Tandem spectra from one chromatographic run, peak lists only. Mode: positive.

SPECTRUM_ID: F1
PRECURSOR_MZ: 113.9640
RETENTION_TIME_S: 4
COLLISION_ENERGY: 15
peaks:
* 109.9872 ... 100

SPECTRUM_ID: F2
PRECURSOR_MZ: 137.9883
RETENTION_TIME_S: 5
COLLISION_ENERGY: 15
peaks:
* 114.9716 ... 100

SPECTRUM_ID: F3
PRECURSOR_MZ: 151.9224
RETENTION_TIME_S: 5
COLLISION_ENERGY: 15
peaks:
* 106.0656 ... 100
* 119.0358 ... 77

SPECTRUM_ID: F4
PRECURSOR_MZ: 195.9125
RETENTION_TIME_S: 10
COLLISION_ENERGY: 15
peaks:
* 141.8092 ... 100
* 147.8725 ... 85
* 169.2433 ... 79

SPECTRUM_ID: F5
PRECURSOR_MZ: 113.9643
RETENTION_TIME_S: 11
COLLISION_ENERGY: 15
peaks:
* 108.3386 ... 100

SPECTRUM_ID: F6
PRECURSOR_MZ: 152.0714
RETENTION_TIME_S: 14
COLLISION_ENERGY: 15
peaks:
* 110.0562 ... 100
* 110.0615 ... 92

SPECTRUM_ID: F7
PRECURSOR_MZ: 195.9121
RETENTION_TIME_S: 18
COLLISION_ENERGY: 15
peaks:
* 106.4283 ... 67
* 115.0547 ... 48
* 121.1026 ... 100
* 141.7664 ... 67
* 188.3921 ... 73

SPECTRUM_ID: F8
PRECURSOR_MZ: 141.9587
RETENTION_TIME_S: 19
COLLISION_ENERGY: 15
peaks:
* 124.7622 ... 100

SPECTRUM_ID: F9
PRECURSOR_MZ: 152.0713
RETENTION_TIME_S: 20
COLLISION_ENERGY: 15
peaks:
* 111.0622 ... 100

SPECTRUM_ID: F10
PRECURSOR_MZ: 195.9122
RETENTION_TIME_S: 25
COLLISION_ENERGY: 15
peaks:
* 130.5210 ... 48
* 132.7724 ... 100
* 148.6761 ... 100
* 169.4024 ... 51
* 171.8267 ... 54
* 188.9413 ... 100
* 190.3673 ... 41

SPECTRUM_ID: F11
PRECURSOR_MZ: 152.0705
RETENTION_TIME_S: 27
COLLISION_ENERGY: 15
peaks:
* 110.0594 ... 100

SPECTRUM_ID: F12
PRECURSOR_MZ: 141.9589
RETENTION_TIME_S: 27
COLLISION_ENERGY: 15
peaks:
* 135.3107 ... 100

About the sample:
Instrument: Waters SYNAPT G2-S
